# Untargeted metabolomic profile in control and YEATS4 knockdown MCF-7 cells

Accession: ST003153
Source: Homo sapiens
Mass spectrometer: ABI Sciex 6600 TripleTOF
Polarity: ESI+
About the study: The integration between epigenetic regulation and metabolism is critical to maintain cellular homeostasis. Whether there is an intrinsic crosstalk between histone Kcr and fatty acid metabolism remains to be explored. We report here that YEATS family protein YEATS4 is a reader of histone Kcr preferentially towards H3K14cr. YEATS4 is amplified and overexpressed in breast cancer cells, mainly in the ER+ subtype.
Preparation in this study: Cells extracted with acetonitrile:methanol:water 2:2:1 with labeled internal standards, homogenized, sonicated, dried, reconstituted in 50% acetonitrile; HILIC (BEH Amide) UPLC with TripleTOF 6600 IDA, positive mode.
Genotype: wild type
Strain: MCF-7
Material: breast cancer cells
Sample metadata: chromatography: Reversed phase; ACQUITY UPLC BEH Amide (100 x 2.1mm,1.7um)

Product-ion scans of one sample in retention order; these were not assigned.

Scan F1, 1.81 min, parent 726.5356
86.099	4
146.988	5
184.078	7
521.478	2
543.467	6
585.501	1
667.456	19
726.533	100

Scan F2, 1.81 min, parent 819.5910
184.078	32
543.474	16
667.442	21
726.536	100
764.569	6
801.589	8
819.595	27

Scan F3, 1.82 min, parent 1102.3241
216.759	8
217.183	8
233.170	8
255.841	8
262.033	8
274.177	8
275.692	8
289.820	8
298.927	8
305.126	8
311.249	8
322.121	8
332.153	8
350.787	8
357.085	8
373.265	8
375.301	8
394.981	8
703.143	15
819.583	15
885.396	15
1102.326	100

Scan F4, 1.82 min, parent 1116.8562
184.080	67
185.046	33
207.783	33
212.813	33
215.080	33
222.784	33
235.134	33
237.266	33
243.114	33
285.898	33
297.226	33
310.979	33
318.125	33
339.001	33
346.243	33
362.261	33
362.705	33
384.100	33
541.202	33
557.978	33
1102.322	100
1102.835	100

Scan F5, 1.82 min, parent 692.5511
184.080	100
692.551	41

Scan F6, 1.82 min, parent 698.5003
184.080	100
639.440	5
692.548	74

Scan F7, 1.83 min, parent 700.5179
146.989	8
184.078	87
495.459	6
517.439	9
559.507	6
641.439	24
700.518	100

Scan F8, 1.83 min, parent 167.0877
42.035	5
53.040	15
65.041	5
67.054	41
77.040	18
78.035	4
80.050	13
93.058	9
94.067	100
95.051	4
104.054	6
106.067	5
108.045	6
121.080	21
122.062	76
149.074	25
150.062	53

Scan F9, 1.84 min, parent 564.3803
45.033	13
87.047	13
89.061	72
117.091	13
133.092	100
145.177	6
146.149	6
177.120	47
184.083	6
201.191	13
203.212	6
219.128	6
221.151	13
221.994	6
230.829	6
236.031	6
265.177	13
266.061	6
277.831	6
407.346	13
503.329	13
547.379	19

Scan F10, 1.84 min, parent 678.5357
184.079	100
678.535	43

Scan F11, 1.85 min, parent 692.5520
184.079	100
692.547	48

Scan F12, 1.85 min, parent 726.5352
86.099	2
146.984	4
184.081	10
521.478	3
543.457	7
585.498	1
667.459	18
692.551	7
726.540	100

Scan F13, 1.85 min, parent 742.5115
86.098	7
162.959	7
184.078	43
543.454	11
601.541	100
667.466	15
683.435	30
726.536	88

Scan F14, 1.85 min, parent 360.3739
58.066	14
91.059	34
105.041	7
110.063	7
125.893	7
127.111	7
131.071	7
137.072	7
139.094	7
140.980	7
153.008	7
165.083	7
167.159	7
170.042	7
183.087	7
185.099	7
199.112	14
230.010	14
256.122	14
268.308	34
289.105	14
360.378	100

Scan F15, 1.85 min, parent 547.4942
55.057	6
67.053	6
69.072	10
71.088	6
81.073	6
83.089	6
85.104	6
95.089	13
97.103	10
109.101	6
111.121	6
121.109	10
123.120	10
130.039	3
133.089	3
135.125	10
137.133	6
219.220	13
237.225	20
360.375	6
544.805	6
547.495	100

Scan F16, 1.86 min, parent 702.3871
184.080	100

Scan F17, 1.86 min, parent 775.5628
184.081	100
185.084	13
561.510	6
702.540	53
757.583	14

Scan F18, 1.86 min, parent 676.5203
184.080	100
676.520	37

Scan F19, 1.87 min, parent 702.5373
184.080	100
547.495	10
702.536	57

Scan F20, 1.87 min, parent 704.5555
184.081	100
704.553	55

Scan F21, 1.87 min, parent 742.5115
184.080	66
704.553	100

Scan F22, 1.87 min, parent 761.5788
184.080	100
185.086	15
742.499	4

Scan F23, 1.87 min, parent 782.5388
184.078	100
262.062	7

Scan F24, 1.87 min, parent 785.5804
184.080	100
185.084	6
782.596	23

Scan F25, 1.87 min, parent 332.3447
58.067	24
75.014	12
91.057	100
98.993	12
183.988	12
219.853	10
220.057	10
221.082	10
224.868	10
225.074	10
226.085	12
226.859	10
227.976	10
228.853	12
238.128	12
240.280	74
243.074	12
280.155	12
284.291	12
299.910	24
318.288	12
332.340	83

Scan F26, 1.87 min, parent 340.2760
41.041	40
69.069	40
71.089	20
81.069	20
87.048	20
96.083	40
112.091	20
113.111	40
114.098	40
115.050	20
136.067	40
143.994	20
175.221	20
191.150	20
209.173	100
216.829	20
226.195	60
227.188	40
240.288	40
322.259	100
332.345	40
340.280	80

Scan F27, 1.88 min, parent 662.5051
184.079	27
211.212	5
521.481	100

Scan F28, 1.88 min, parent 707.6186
184.079	100
185.082	16
186.083	4

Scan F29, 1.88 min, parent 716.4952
184.078	48
575.526	100
707.573	31

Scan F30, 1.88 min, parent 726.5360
86.098	2
146.984	3
184.081	2
521.468	1
543.454	5
575.522	4
667.456	19
716.547	2
726.536	100

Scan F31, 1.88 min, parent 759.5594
184.079	100
185.082	11
726.536	6

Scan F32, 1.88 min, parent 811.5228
184.081	41
185.082	6
726.536	9
759.607	100

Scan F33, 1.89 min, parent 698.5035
86.100	4
91.904	3
146.984	3
166.952	3
184.083	60
221.090	3
361.737	3
461.918	3
473.357	3
493.437	5
515.433	10
557.460	3
623.779	3
639.422	22
685.954	3
698.503	100

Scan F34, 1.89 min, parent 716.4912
184.079	31
575.522	100

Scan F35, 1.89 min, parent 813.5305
184.078	46
361.293	6
362.288	10
503.307	6
575.522	100
672.596	6
716.559	25
728.530	16
733.580	8
754.533	6
756.565	6
795.608	6

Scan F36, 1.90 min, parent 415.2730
53.902	16
70.070	32
74.063	16
86.869	16
126.077	16
126.844	16
134.091	16
141.108	48
157.142	16
168.143	16
169.103	100
173.116	16
180.937	16
222.233	16
229.168	16
247.173	16
267.840	16
282.191	32
293.134	16
300.321	16
304.137	16
308.121	16

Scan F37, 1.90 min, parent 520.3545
45.037	8
57.958	4
65.943	4
71.077	4
87.047	8
89.061	44
102.066	4
115.996	4
131.074	8
133.089	100
136.066	4
144.041	4
144.930	4
161.050	4
175.097	4
177.118	29
179.116	4
202.989	4
221.149	12
459.306	12
484.311	8
503.329	17

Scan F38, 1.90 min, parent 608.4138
45.024	11
67.906	11
87.046	11
89.061	100
101.971	11
126.994	11
131.073	11
133.092	45
157.159	11
165.092	23
174.860	11
175.097	11
177.126	23
180.014	11
183.154	11
184.074	11
221.143	23
353.218	23
462.933	23
503.329	23
591.385	74
608.410	34

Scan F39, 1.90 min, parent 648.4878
61.911	9
86.099	4
98.986	4
123.102	4
127.129	4
133.089	9
157.982	4
177.122	4
182.223	4
184.079	100
197.773	4
219.128	4
287.156	4
294.832	9
295.905	4
299.097	4
305.160	9
309.182	4
407.973	4
507.462	13
529.225	9
631.373	13

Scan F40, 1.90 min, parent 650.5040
184.081	100
650.507	20

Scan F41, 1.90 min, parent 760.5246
184.079	100
185.082	5

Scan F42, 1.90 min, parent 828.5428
125.121	5
184.079	26
185.076	5
219.049	5
228.070	5
266.240	10
273.331	5
298.104	5
327.897	5
351.093	5
393.371	5
399.665	5
450.303	5
489.142	5
514.903	5
549.608	5
730.587	10
743.506	16
767.556	10
769.524	10
776.620	100
810.623	10

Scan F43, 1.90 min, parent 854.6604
89.066	20
108.144	20
155.121	20
181.931	20
184.083	100
231.140	20
238.848	20
241.744	20
243.157	20
247.105	20
248.264	20
265.186	20
274.927	20
279.137	20
288.193	20
299.980	20
306.261	20
306.881	20
315.985	20
828.627	80
836.661	40
837.563	40

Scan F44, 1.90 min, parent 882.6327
96.100	18
152.194	18
184.078	54
249.965	18
348.202	18
357.834	18
388.758	18
390.680	18
433.213	18
453.278	18
490.532	18
544.575	18
557.288	18
580.885	18
620.214	18
632.899	18
634.240	18
637.355	18
651.296	18
690.315	18
854.655	54
882.621	100

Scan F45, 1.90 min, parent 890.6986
67.070	16
98.057	16
124.977	16
161.211	16
184.083	64
238.809	16
244.911	16
270.111	16
273.882	16
310.028	16
330.986	16
332.948	16
333.710	16
424.798	16
449.414	16
453.781	16
485.707	16
538.828	16
566.733	16
592.196	16
882.663	64
890.697	100

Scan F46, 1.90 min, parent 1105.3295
73.887	50
78.040	50
143.962	50
145.882	50
153.901	50
200.948	50
231.008	50
257.825	50
258.891	50
277.054	100
278.964	50
310.196	50
387.454	50
394.699	50
402.305	50
423.238	50
481.343	50
513.998	50
532.570	50
754.564	100
890.702	100
946.723	100

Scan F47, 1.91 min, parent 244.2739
41.040	31
43.070	16
50.910	13
58.069	16
62.063	16
71.086	31
77.040	31
81.058	16
85.099	16
87.864	16
119.967	16
123.063	16
130.069	100
136.062	16
144.073	16
162.149	16
168.114	16
173.133	16
188.954	16
198.165	16
227.096	16
231.801	16

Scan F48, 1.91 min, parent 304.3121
58.067	36
91.057	100
212.245	63
304.311	70

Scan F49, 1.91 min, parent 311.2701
43.055	50
55.056	25
57.070	100
58.067	50
67.053	25
69.070	50
81.069	50
83.089	25
91.056	100
93.068	25
95.086	50
97.106	25
102.069	25
107.041	25
117.897	50
121.103	75
122.073	25
136.067	25
195.122	50
212.247	100
293.201	50
304.311	100

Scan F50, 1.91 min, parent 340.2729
55.036	20
68.938	20
83.085	40
96.088	20
97.071	20
99.036	20
113.103	40
114.093	60
131.856	20
136.062	20
149.022	20
187.112	20
189.036	20
209.165	100
210.178	20
219.241	20
226.195	20
227.183	80
228.002	20
232.236	20
235.091	20
322.267	100

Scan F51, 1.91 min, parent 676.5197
184.081	100
676.520	34

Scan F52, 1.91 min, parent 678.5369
184.079	100
678.535	45

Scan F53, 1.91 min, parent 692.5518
184.079	100
678.535	21
692.555	39

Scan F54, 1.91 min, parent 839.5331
184.081	53
692.555	100

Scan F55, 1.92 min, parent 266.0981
45.072	6
49.913	5
50.949	6
59.052	12
87.044	12
101.062	6
110.057	6
123.060	6
136.066	100
137.074	6
146.028	6
161.124	12
177.931	5
178.090	6
180.084	5
181.121	5
181.797	5
189.835	5
190.090	5
192.095	5
196.070	5
239.810	6

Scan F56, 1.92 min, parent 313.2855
57.035	20
63.070	20
71.087	20
81.076	20
83.090	40
85.109	20
91.055	40
103.025	20
120.080	20
120.956	20
128.089	20
136.067	100
176.030	20
205.103	20
215.891	17
223.162	17
224.021	17
225.157	17
226.098	17
226.889	17
232.069	20
267.119	40

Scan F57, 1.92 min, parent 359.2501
55.078	50
67.055	50
77.933	50
95.091	50
97.012	50
113.067	50
117.054	50
136.061	50
140.910	50
205.079	50
235.099	50
238.232	100
249.126	50
251.115	50
253.965	50
262.196	50
267.169	50
269.130	50
279.194	100
286.140	100
296.214	100
314.224	100

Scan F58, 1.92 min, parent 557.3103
69.072	13
76.877	13
81.072	13
93.072	13
109.121	13
119.090	13
129.053	13
131.086	13
132.100	13
145.099	13
155.009	25
159.123	13
161.106	13
163.157	13
171.127	13
173.027	25
185.135	25
215.189	25
227.196	25
311.242	63
385.291	100
498.056	25

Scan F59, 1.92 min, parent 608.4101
87.051	41
89.065	41
133.090	100
150.833	14
157.091	14
177.120	55
184.074	14
221.145	14
222.067	14
227.188	14
265.170	27
268.156	14
293.254	14
353.234	14
368.275	14
380.122	14
385.305	14
475.745	14
499.330	14
547.363	27
591.389	41
608.414	41

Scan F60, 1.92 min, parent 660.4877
183.858	8
184.080	39
201.790	8
227.139	8
230.745	8
311.264	8
317.754	8
341.786	8
382.284	8
403.049	8
413.733	7
415.493	7
418.866	8
420.700	7
421.095	7
492.997	8
516.097	8
519.468	100
542.711	8
590.712	8
638.978	8
649.927	8
